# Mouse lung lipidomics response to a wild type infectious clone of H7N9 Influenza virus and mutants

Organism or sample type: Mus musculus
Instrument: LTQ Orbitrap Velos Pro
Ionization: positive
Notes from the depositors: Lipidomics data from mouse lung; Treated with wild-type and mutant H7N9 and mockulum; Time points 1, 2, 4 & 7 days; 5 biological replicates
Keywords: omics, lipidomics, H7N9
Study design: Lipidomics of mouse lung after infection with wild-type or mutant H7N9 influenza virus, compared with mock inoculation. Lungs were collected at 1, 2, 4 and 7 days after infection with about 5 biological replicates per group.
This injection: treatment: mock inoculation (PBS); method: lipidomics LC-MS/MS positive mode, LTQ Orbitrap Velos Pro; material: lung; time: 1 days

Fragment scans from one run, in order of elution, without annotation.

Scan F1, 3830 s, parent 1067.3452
282.2705	13;
415.3201	13;
417.3066	13;
430.3368	14;
635.4217	65;
659.3806	15;
727.2992	13;
731.6107	12;
757.5875	66;
758.5806	18;
784.1595	12;
785.5769	13;
787.6952	24;
811.5844	12;
856.4424	10;
884.2050	11;
955.2772	19;
1007.9371	24;
1011.6801	100;
1031.0718	32;
1049.0188	15;
1049.9980	34

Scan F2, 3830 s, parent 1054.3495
237.0662	6;
355.3212	7;
403.4714	10;
595.6420	6;
684.0395	8;
754.6042	11;
772.6306	5;
835.7982	14;
840.4745	7;
869.8038	7;
902.0073	6;
940.9098	6;
977.7672	17;
978.4089	100;
979.5687	18;
981.0945	6;
982.8525	8;
993.8224	6;
995.2709	11;
997.1481	11;
1037.0590	19;
1038.1353	8

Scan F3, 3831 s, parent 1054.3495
237.0620	4;
371.0882	4;
402.2667	11;
427.2808	4;
429.3000	6;
431.3955	4;
667.4919	3;
755.2975	8;
813.7130	3;
836.1273	3;
894.1350	3;
938.7021	4;
976.3447	12;
977.3591	100;
979.8762	3;
993.9331	3;
994.9761	3;
996.8225	3;
1022.5680	7;
1036.0266	21;
1037.0077	7;
1038.1836	4

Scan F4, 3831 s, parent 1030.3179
107.0961	3;
128.1627	3;
163.0608	5;
190.9946	3;
223.0623	4;
224.0635	3;
237.0789	100;
238.0792	47;
239.0754	34;
240.0767	7;
308.2259	3;
311.0942	5;
326.8566	3;
478.1366	4;
542.9000	5;
828.6281	3;
1006.8145	4

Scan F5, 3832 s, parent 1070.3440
266.9340	40;
355.1306	66;
417.4738	27;
444.7860	30;
445.6702	39;
487.5463	43;
592.7402	34;
608.5542	49;
759.2661	72;
794.7036	61;
803.9894	34;
847.5717	30;
864.6837	39;
885.7764	51;
908.9384	30;
940.4482	60;
995.4170	64;
1007.0876	66;
1011.2362	30;
1013.0024	100;
1038.2031	74;
1053.0112	59

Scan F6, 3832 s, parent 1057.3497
237.0821	18;
282.1462	6;
386.2609	6;
430.4366	7;
432.3445	9;
477.2821	5;
504.3349	7;
621.2729	6;
649.7148	18;
650.5945	5;
679.5702	9;
812.6525	7;
835.9974	6;
880.9554	7;
913.7920	5;
972.6521	7;
980.3186	100;
997.5530	6;
1008.2886	16;
1021.7212	7;
1025.0120	5;
1039.3420	10

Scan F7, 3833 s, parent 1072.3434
341.0776	20;
342.1237	17;
355.2228	20;
356.1927	31;
357.1268	32;
371.1909	26;
429.2039	49;
445.1764	50;
446.2226	29;
447.0873	29;
503.1559	31;
909.9595	28;
930.0299	19;
951.9514	19;
994.6417	23;
995.4314	76;
1009.9408	21;
1012.2206	47;
1015.8787	37;
1023.2595	100;
1054.0490	82;
1055.1447	100

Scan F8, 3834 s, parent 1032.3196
237.0044	3;
238.0186	2;
239.0025	3;
652.6042	3;
981.6025	3;
983.2441	100

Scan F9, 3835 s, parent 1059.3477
239.0759	15;
357.1200	19;
371.1646	15;
405.7728	16;
448.4349	18;
520.2272	18;
593.6210	18;
650.9474	18;
788.7571	19;
789.7299	17;
839.7039	26;
873.8208	16;
944.1492	18;
977.5891	15;
981.4137	42;
982.4879	100;
999.0166	23;
1003.8528	44;
1010.3115	32;
1029.4688	16;
1040.8357	18;
1041.9287	52

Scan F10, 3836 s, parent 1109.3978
487.4878	25;
501.5612	31;
683.0482	26;
775.5261	34;
793.5686	43;
836.8481	40;
837.8402	82;
934.8271	25;
964.8635	41;
985.7510	29;
994.3231	42;
997.9692	38;
1026.9833	39;
1050.1434	26;
1052.2094	69;
1064.8281	52;
1065.8895	34;
1080.2208	60;
1091.5481	40;
1092.1929	100;
1093.0114	81;
1093.8387	50

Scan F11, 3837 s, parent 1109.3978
461.3974	25;
499.4674	74;
536.3754	25;
573.3447	29;
725.6371	22;
812.6322	22;
839.1451	31;
839.9254	50;
847.0479	26;
873.6458	38;
880.4634	35;
890.8975	35;
977.3179	24;
1036.0146	28;
1041.5865	23;
1048.7623	24;
1049.8175	64;
1079.3577	28;
1080.2755	26;
1091.1733	93;
1092.2704	100;
1093.0187	23

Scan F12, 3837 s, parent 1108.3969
500.3336	13;
686.6900	12;
729.7573	12;
730.7944	13;
808.0559	13;
810.7203	15;
826.6898	11;
835.8374	20;
837.7162	12;
955.1462	17;
980.4875	11;
1005.0184	10;
1048.8986	19;
1050.2136	11;
1050.8882	18;
1064.2297	13;
1065.1499	17;
1066.2146	17;
1067.3066	9;
1072.7159	18;
1089.9277	100;
1091.0854	71

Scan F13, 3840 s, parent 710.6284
311.3894	3;
409.3849	3;
410.4121	4;
411.3982	4;
437.4361	3;
438.4068	5;
439.4843	7;
549.6436	3;
576.5771	3;
577.6740	10;
586.6304	2;
609.5325	4;
647.4872	5;
664.7236	15;
665.5256	100;
666.4041	3;
692.6179	5;
693.6521	9

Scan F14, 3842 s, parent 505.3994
151.0833	5;
221.1389	5;
222.1529	4;
223.0864	7;
281.0110	16;
282.0050	15;
283.1008	27;
341.1725	4;
343.1163	5;
407.1589	6;
415.0186	4;
417.1847	26;
442.5053	10;
445.4575	20;
447.1765	10;
459.4797	8;
460.3335	28;
469.4441	9;
487.4433	100;
488.5082	13;
489.2401	8;
497.1251	5

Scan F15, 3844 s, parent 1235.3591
355.0673	36;
430.2203	26;
578.6255	5;
691.6351	19;
1001.0597	9;
1130.4763	9;
1173.1736	13;
1177.8208	5;
1180.9504	42;
1185.5785	38;
1186.4973	100;
1200.3040	16;
1217.8328	18

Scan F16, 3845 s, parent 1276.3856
307.1774	27;
415.3604	60;
605.3387	35;
613.1705	32;
681.5184	24;
724.1902	22;
836.8409	54;
885.7473	25;
897.5656	41;
919.8759	16;
982.1956	25;
998.7065	14;
1070.6238	22;
1085.9591	26;
1095.9933	49;
1116.6987	69;
1246.5530	20;
1259.3768	27;
1260.4872	100

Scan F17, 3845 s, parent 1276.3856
291.0931	44;
517.2288	43;
648.5662	27;
750.2916	30;
780.5210	59;
783.3098	37;
810.8002	46;
844.9498	33;
913.9202	42;
956.7412	30;
968.9768	82;
1001.6469	51;
1029.8116	29;
1121.2754	28;
1146.0143	59;
1167.9821	25;
1178.1511	41;
1202.2164	60;
1216.3262	22;
1241.3275	18;
1258.2043	95;
1259.2053	100

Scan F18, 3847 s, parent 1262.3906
268.1749	9;
281.0105	39;
282.0414	10;
325.9869	9;
341.0197	35;
355.0724	91;
356.0867	38;
356.8476	8;
370.9586	9;
429.1392	79;
430.1152	69;
445.1177	13;
503.1562	100;
504.1755	56;
800.3379	13;
895.1541	8;
948.4039	10;
977.3572	9;
1170.3794	9;
1185.9891	86;
1200.3389	64;
1244.9871	20

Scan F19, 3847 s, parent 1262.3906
281.0374	25;
325.0545	15;
327.0693	5;
341.1100	23;
355.1025	76;
371.2743	6;
401.0016	5;
429.0812	100;
443.1790	7;
445.1376	6;
502.0393	6;
503.1512	53;
651.2393	7;
741.1907	5;
962.9677	6;
1005.5690	5;
1184.3109	5;
1185.2960	30;
1198.1687	10;
1199.3973	28;
1232.1299	5;
1244.9948	9

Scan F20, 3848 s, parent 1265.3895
281.1216	64;
281.9404	30;
325.1002	17;
342.9908	24;
355.0862	48;
356.1013	77;
357.1031	100;
372.1823	18;
374.1792	25;
414.9451	15;
429.0819	63;
430.0796	53;
431.0328	25;
448.1997	16;
502.9461	61;
504.1171	44;
505.2434	36;
653.3280	21;
1187.5406	36;
1188.3752	58;
1202.4304	16;
1247.3329	15

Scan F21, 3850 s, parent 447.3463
85.1207	17;
99.0647	16;
141.0674	71;
148.9321	4;
287.9586	3;
289.0816	100;
307.1329	26;
431.0441	7

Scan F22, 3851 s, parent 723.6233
361.1268	7;
461.1543	7;
471.4896	7;
577.6064	18;
593.6199	7;
599.6227	100;
604.1615	10;
621.5385	9;
625.5825	25;
635.2734	7;
649.6254	7;
660.6384	9;
663.6547	28;
664.6284	13;
665.6449	7;
666.6973	9;
667.6935	21;
678.6979	43;
681.7594	12;
691.7042	23;
705.7759	48;
706.6901	34

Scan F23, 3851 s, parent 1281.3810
346.0988	18;
815.5222	30;
997.6664	9;
1016.4463	30;
1022.0360	40;
1091.1371	16;
1132.8967	6;
1156.2097	20;
1206.9561	15;
1219.9637	16;
1237.1356	25;
1263.1962	100

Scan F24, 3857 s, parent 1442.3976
574.6848	47;
735.6526	18;
749.5482	100;
757.3767	15;
775.8894	24;
825.5400	32;
851.3071	15;
852.5859	75;
853.6613	6;
877.7352	16;
895.7367	26;
941.9766	50;
978.5874	28;
1114.1820	19;
1200.3387	13;
1201.9885	37;
1414.7892	27;
1424.4067	30

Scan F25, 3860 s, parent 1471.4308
504.2052	6;
599.5783	31;
623.6841	3;
639.6318	5;
855.4673	12;
870.7998	8;
873.5341	100;
899.6471	8;
1354.3547	12;
1356.4192	4;
1416.0516	27;
1416.8362	13

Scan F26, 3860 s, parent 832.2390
147.0657	3;
149.0448	34;
167.0553	7;
184.0732	8;
221.0841	40;
225.0428	19;
239.0947	20;
266.9989	4;
281.0511	35;
285.0096	26;
295.1030	2;
299.0617	43;
326.9655	3;
341.0179	17;
344.9762	10;
355.0697	100;
359.0284	24;
400.9848	8;
415.0367	22;
418.9955	5;
429.0889	5

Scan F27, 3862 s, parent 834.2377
149.0447	59;
184.0730	28;
221.0840	55;
222.0841	15;
223.0805	14;
225.0425	30;
239.0946	23;
281.0511	43;
282.0516	16;
285.0094	31;
299.0614	55;
300.0619	17;
301.0587	22;
341.0173	16;
355.0693	100;
356.0700	50;
357.0676	68;
359.0281	27;
360.0292	14;
361.0258	18;
415.0359	16;
417.0342	19

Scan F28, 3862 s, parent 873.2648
505.3523	8;
533.3230	7;
545.4105	9;
575.6027	7;
597.5343	8;
599.6600	26;
616.5564	11;
617.7089	16;
731.7408	15;
741.5081	7;
797.7085	8;
812.8259	19;
813.6740	100;
814.7433	45;
815.6171	7;
827.9014	12;
830.7694	8;
837.8467	8;
843.1951	8;
846.7396	6;
854.8933	39;
855.9185	43

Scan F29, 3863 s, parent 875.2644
184.1176	4;
575.6683	2;
601.6951	2;
639.6139	2;
733.6555	100;
734.6624	34;
751.7198	9;
814.9041	3;
816.8584	3;
829.7291	4;
831.6683	81;
832.6641	39;
856.8821	5;
857.9188	5

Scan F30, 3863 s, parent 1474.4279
576.3544	3;
599.4814	27;
601.5691	39;
621.5389	4;
847.5570	11;
854.8503	2;
873.5480	100;
874.6245	15;
875.6194	100;
898.7502	10;
997.9650	4;
1209.8936	2;
1256.7548	3;
1412.4847	6;
1418.0438	5;
1418.7491	3

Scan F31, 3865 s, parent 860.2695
184.1019	14;
207.9642	21;
355.0213	48;
560.3652	13;
603.5412	13;
653.6844	17;
674.6031	47;
675.5598	69;
677.5294	15;
719.9469	15;
737.9441	15;
772.6266	37;
773.6179	30;
799.6925	16;
800.6587	29;
801.5807	100;
814.9218	14;
815.9579	20;
817.7120	15;
841.8801	39;
842.7548	32;
843.8782	13

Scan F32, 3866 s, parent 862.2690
184.1017	9;
208.0024	12;
521.5659	9;
561.6361	11;
563.4527	30;
575.5040	9;
589.5663	22;
590.6047	12;
605.2690	9;
676.6757	10;
677.6782	26;
678.7129	13;
721.9399	11;
756.7312	8;
763.8396	11;
775.6688	15;
802.6738	97;
803.6688	100;
817.9395	10;
818.6603	12;
843.6746	33;
844.6321	27

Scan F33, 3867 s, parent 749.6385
184.0407	100;
185.0265	17;
364.2573	15;
365.2547	12;
385.2587	6;
386.3173	5;
606.5867	3;
608.6823	7;
625.5647	6;
626.6904	10;
689.7460	3;
704.7115	5;
706.5864	3;
731.6984	15;
732.7415	2

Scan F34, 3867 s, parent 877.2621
184.0498	10;
549.5868	8;
577.5083	5;
595.5844	8;
602.6221	6;
603.6315	9;
621.6956	9;
735.6686	84;
736.7389	100;
737.4307	5;
800.6377	12;
813.8372	7;
817.6249	6;
818.7566	13;
831.8303	7;
832.8599	8;
833.7004	35;
834.6499	15;
841.7444	8;
858.7983	6;
859.7238	37;
860.9913	7

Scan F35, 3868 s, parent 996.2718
207.0717	4;
237.0671	100;
267.0159	3;
281.0389	5;
311.0511	14;
340.9744	6;
355.0754	14;
371.1475	13;
385.1469	6;
429.1633	9;
445.1697	7;
459.1731	7;
503.2270	4;
519.3233	2;
533.1223	4;
607.2338	8;
681.2515	7;
964.0696	5;
978.0172	2

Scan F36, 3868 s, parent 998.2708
163.0588	2;
223.0637	4;
237.0789	100;
238.0798	22;
239.0755	18;
311.0955	4

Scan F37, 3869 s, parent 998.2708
237.0403	100;
238.0117	31;
239.0020	26;
281.0716	5;
311.1251	14;
313.0402	5;
341.0294	5;
355.0825	12;
356.0713	5;
357.1441	5;
371.0741	7;
385.1570	6;
386.1562	4;
431.1031	4;
445.2661	6;
446.1449	4;
505.2020	4;
533.1555	4;
608.0991	5;
609.1455	5;
683.3396	8;
835.7760	6

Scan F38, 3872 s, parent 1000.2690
110.8579	3;
223.0617	6;
237.0788	100;
238.0798	35;
239.0756	44;
240.0784	9;
255.7463	4;
271.3094	4;
277.0118	4;
316.0764	4;
340.7917	4;
340.8246	3;
361.7290	4;
452.8317	3;
529.8652	4

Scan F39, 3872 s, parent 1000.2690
237.0151	100;
238.0766	43;
239.0274	43;
240.0497	5;
241.0710	6;
311.0454	15;
312.1319	6;
313.0934	10;
355.0619	10;
356.1293	7;
357.0617	7;
372.1502	7;
387.1350	11;
389.2715	11;
417.4776	7;
430.2444	6;
447.1411	6;
610.2278	8;
683.2473	10;
838.7542	7;
982.1436	8;
983.0499	6

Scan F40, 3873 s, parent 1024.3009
237.0839	17;
281.0181	23;
371.1469	12;
389.1781	15;
401.3036	30;
503.1111	11;
555.7811	12;
717.6040	10;
835.6355	13;
836.7710	11;
909.0695	12;
934.0248	13;
934.6848	11;
937.0125	16;
962.1195	17;
963.8069	49;
964.9093	27;
965.7991	18;
978.9226	18;
980.1732	26;
1006.0409	100;
1006.9530	34

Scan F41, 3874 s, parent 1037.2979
353.2920	17;
402.2990	19;
408.4388	19;
415.2872	15;
428.3246	27;
431.4225	32;
498.3533	13;
630.6029	14;
651.6576	15;
727.7069	21;
781.6034	13;
785.6093	13;
949.8939	14;
963.8081	18;
976.9828	40;
977.9845	58;
993.0734	29;
1002.0768	14;
1005.7906	20;
1018.8951	66;
1020.0065	100;
1020.9204	40

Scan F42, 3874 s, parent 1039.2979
415.2433	16;
433.4095	15;
596.7817	24;
631.4497	27;
637.6462	17;
655.5680	26;
723.7874	22;
835.8282	72;
854.9418	19;
907.5588	16;
926.0614	14;
954.9586	19;
961.0127	41;
978.9403	51;
980.0291	34;
981.0021	32;
985.7596	19;
994.8541	15;
996.1914	51;
1021.0365	98;
1021.9341	100;
1029.5695	25

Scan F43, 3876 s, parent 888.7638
95.0856	10;
113.0407	4;
113.0461	4;
122.1001	5;
146.9818	67;
184.0731	60;
292.3627	5;
335.8321	6;
386.1606	5;
411.1655	5;
442.6617	5;
459.8252	5;
575.5028	10;
632.5001	8;
633.4426	7;
683.5987	22;
705.5783	100;
716.7356	5;
829.5634	10

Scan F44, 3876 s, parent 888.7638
561.4964	15;
563.4982	21;
573.5747	13;
575.5455	17;
587.5027	31;
589.5372	42;
590.5475	8;
591.5829	15;
601.5884	11;
615.5797	20;
617.5702	10;
705.6993	14;
801.6737	7;
825.8802	13;
828.9324	10;
829.6633	100;
830.7318	10;
842.9218	7;
843.8037	55;
853.8004	23;
870.7297	24;
871.8145	23

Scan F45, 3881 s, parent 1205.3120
265.8690	34;
282.0354	39;
283.0758	37;
341.2172	47;
355.1536	46;
371.1255	74;
429.0959	63;
430.1161	48;
445.2281	43;
446.1768	66;
518.2001	41;
519.2239	52;
520.1151	47;
610.1753	42;
853.5070	46;
996.8374	41;
1115.8313	37;
1146.1705	35;
1149.5928	42;
1169.9865	41;
1188.1945	100;
1188.8969	92

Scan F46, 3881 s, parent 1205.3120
267.0012	25;
341.1646	22;
342.0261	13;
355.2094	43;
371.1584	30;
429.1204	34;
445.1730	42;
446.1262	17;
519.2626	16;
520.2890	15;
659.2334	15;
663.3963	17;
816.3114	15;
868.9752	25;
907.2366	13;
932.1621	17;
987.8973	37;
1145.1189	16;
1169.1555	15;
1187.3960	17;
1188.3441	23;
1205.3147	100

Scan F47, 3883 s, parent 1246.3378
445.4841	25;
501.4184	26;
600.7062	29;
601.4784	32;
605.5259	33;
660.3000	22;
730.5331	25;
766.7578	21;
776.4928	38;
912.7627	29;
940.8835	25;
975.3224	24;
1084.1499	25;
1120.2896	21;
1132.9725	52;
1174.5779	23;
1182.5897	43;
1187.1260	48;
1209.8333	43;
1217.6589	31;
1219.8331	60;
1229.1576	100

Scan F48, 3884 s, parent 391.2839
113.0861	35;
148.9219	100;
166.9449	22;
233.1035	2;
261.0878	20;
279.0791	98;
373.2279	11;
374.2349	2

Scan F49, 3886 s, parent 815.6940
183.9908	100;
184.9675	11;
185.9896	3;
630.5999	5;
755.6519	3;
796.7972	5;
797.6980	16

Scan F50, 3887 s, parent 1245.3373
498.3694	33;
505.5955	32;
616.5166	37;
638.1908	38;
758.3811	39;
823.6626	38;
824.8157	35;
837.9047	37;
862.8230	33;
895.9285	43;
899.5571	47;
911.6481	35;
932.8173	37;
950.3439	33;
995.6486	46;
1112.6586	48;
1160.3263	36;
1171.8135	71;
1184.4545	58;
1185.2104	72;
1227.2124	100;
1228.2415	61

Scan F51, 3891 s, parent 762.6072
184.0493	100;
185.0486	4;
577.6056	5;
621.6661	5;
638.7344	2;
663.4725	24;
717.7196	3;
744.7391	5;
745.7231	9

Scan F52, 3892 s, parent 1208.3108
252.0264	40;
267.0433	44;
341.1427	27;
342.0763	72;
357.1516	45;
373.0639	52;
374.1401	50;
429.1621	31;
445.1854	48;
737.7638	52;
837.8214	40;
874.8857	29;
1014.8660	33;
1066.3253	28;
1091.1603	32;
1120.4921	45;
1146.3286	69;
1148.2360	34;
1163.1603	36;
1171.1143	38;
1190.0641	100;
1191.2152	91

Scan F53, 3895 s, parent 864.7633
93.0695	2;
95.0856	3;
104.1069	2;
124.9997	3;
135.1166	2;
146.9817	67;
184.0731	100;
207.9977	9;
220.1647	2;
317.2108	2;
545.4532	2;
575.5038	3;
611.4869	2;
659.5969	21;
681.5768	45;
805.5678	7

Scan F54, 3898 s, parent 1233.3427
446.2423	17;
561.2969	20;
585.6142	24;
721.7527	19;
811.5652	20;
835.9860	19;
841.8590	23;
864.9318	17;
889.5046	20;
924.3102	17;
1008.1896	22;
1026.7211	17;
1044.7683	29;
1151.0292	19;
1155.2469	18;
1159.0743	25;
1173.1616	33;
1174.9471	37;
1177.0817	25;
1190.3293	18;
1215.1238	100;
1216.0795	49

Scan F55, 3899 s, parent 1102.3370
149.0448	3;
163.0604	5;
223.0632	6;
225.0429	3;
237.0789	100;
238.0795	24;
239.0762	14;
311.0977	5

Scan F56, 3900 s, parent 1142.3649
427.2329	23;
444.2889	25;
632.7053	27;
647.4541	24;
754.6536	24;
774.7317	42;
824.8282	21;
835.8750	27;
888.6813	21;
924.9880	27;
993.1594	40;
993.8140	23;
1023.2155	33;
1024.2327	30;
1082.4065	29;
1085.0858	50;
1096.0608	35;
1100.0880	37;
1104.4928	28;
1113.0303	20;
1125.2698	100;
1126.1847	43

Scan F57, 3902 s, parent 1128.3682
355.1077	4;
356.0493	3;
518.3582	3;
702.4476	3;
756.4700	3;
829.4470	3;
835.7306	3;
867.2203	3;
969.5103	3;
986.7600	3;
992.2222	2;
1027.7819	5;
1028.7313	3;
1051.6403	11;
1052.3145	76;
1069.2003	4;
1083.6406	76;
1084.7209	100;
1086.1514	12;
1087.8351	2;
1111.0594	9;
1111.9498	12

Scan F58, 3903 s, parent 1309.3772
281.1607	6;
342.0821	5;
355.1580	18;
429.0602	19;
514.4979	7;
834.6990	8;
1023.0458	11;
1182.4191	12;
1245.3936	3;
1250.1063	6;
1259.9447	19;
1261.3640	100;
1275.4641	24;
1292.1831	4

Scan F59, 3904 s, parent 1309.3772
340.9538	8;
355.0813	7;
356.2161	5;
429.1861	35;
430.1172	6;
503.3459	7;
504.1530	7;
578.2100	4;
698.8127	11;
830.3719	6;
942.0923	5;
1094.9967	4;
1148.4485	4;
1178.3417	6;
1243.1342	9;
1244.3719	14;
1259.7523	22;
1260.4719	100;
1272.7183	4;
1274.4639	8;
1291.1310	5;
1292.4622	4

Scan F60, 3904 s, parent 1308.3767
281.0414	10;
341.0661	14;
355.1310	13;
414.8869	6;
429.2055	19;
430.3394	4;
503.3482	15;
696.2947	6;
889.5143	5;
963.2771	7;
1021.2220	11;
1202.3873	7;
1209.2736	6;
1221.1848	4;
1243.0994	5;
1248.5853	5;
1249.3350	7;
1258.0878	32;
1258.8132	15;
1259.4340	100;
1260.4227	8;
1273.4943	28
